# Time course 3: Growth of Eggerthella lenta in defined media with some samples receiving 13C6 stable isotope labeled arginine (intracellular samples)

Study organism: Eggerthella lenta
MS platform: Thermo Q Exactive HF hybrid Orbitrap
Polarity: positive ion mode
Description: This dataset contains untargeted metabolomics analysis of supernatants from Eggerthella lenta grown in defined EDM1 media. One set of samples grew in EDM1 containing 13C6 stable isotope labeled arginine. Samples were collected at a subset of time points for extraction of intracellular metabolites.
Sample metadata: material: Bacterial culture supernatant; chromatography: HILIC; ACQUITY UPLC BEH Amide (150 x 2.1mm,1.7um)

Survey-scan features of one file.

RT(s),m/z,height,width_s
132,274.2742,1.6e5,13
132,99.0137,1.0e5,5
132,214.0602,8.5e4,7
132,178.9905,4.1e4,12
132,99.0554,4.4e4,23
133,74.1002,5.2e4,4
133,73.0842,5.0e4,72
133,234.1152,4.9e4,15
133,97.9325,4.3e4,5
133,214.1121,2.2e5,10
133,197.1683,1.0e5,19
133,141.9708,6.8e4,4
133,196.1872,5.5e4,16
133,390.7978,4.8e4,10
133,126.0550,4.6e4,6
133,173.1284,4.2e4,2
134,224.0743,1.6e5,9
134,214.1191,1.1e5,10
134,159.0268,4.2e4,16
135,345.0365,4.9e4,9
135,227.2197,4.3e4,14
135,141.9536,3.7e5,18
135,182.9765,3.4e5,25
135,196.1615,3.3e5,7
135,142.0039,1.5e5,8
135,144.9770,1.4e5,6
135,316.3213,8.2e4,5
135,183.0034,6.0e4,14
135,208.1699,5.9e4,125
136,214.0317,3.2e5,13
136,99.0138,8.6e4,11
136,196.1203,7.6e4,15
136,221.9939,6.2e4,9
136,144.9759,9.9e4,17
136,182.9401,8.5e4,26
136,140.9668,7.4e4,11
136,214.1326,6.8e4,8
136,141.9448,5.5e4,11
136,198.1739,5.1e4,5
136,100.0393,5.0e4,20
137,214.1156,1.2e5,12
137,215.1048,1.0e5,10
137,99.9693,6.7e4,6
137,200.0744,4.8e4,8
138,198.1962,9.7e4,16
138,97.9732,5.8e4,7
138,214.0501,5.8e4,5
138,109.5154,4.2e4,5
139,214.1452,3.1e5,8
139,196.1835,7.8e4,17
139,97.9325,4.2e4,5
140,213.9750,4.2e4,10
141,332.3161,3.2e5,4
141,351.9157,2.1e5,5
141,444.9280,2.1e5,4
141,458.8147,1.1e5,6
141,352.9144,7.2e4,5
141,419.9329,6.5e4,2
141,524.8366,4.8e4,3
141,343.8823,4.6e4,4
141,181.0149,4.4e4,33
141,92.0166,4.2e4,5
141,113.0347,7.1e5,4
141,378.9062,7.1e5,4
141,288.2900,3.2e5,9
141,330.8950,2.6e5,5
141,142.0039,1.9e5,4
141,310.8886,1.3e5,5
141,90.0373,1.1e5,7
141,251.0077,1.1e5,4
141,376.9110,8.2e4,4
141,206.0668,5.3e4,25
141,140.9666,4.9e4,2
141,194.1181,4.9e4,8
141,186.9566,4.7e4,9
141,260.1510,4.4e4,8
141,89.1074,4.3e4,19
142,150.0551,4.9e4,16
143,118.0322,1.7e5,6
143,214.1155,1.0e5,4
143,98.0137,4.4e4,5
144,198.1769,2.9e5,12
144,196.1615,2.5e5,13
144,141.9291,7.9e4,8
144,103.0867,7.2e4,108
144,170.0813,6.3e4,3
144,302.9163,4.6e4,19
145,140.9666,4.9e4,4
145,214.1484,2.8e5,6
145,99.9692,6.7e4,4
146,110.0201,5.4e5,31
146,74.0938,7.2e4,6
146,267.0432,6.1e4,10
146,141.9900,8.0e4,20
146,100.0775,4.9e4,6
146,218.0911,4.8e4,6
147,214.0297,2.3e5,13
147,155.1544,6.5e4,7
147,438.3794,5.0e4,24
147,122.9641,4.3e4,13
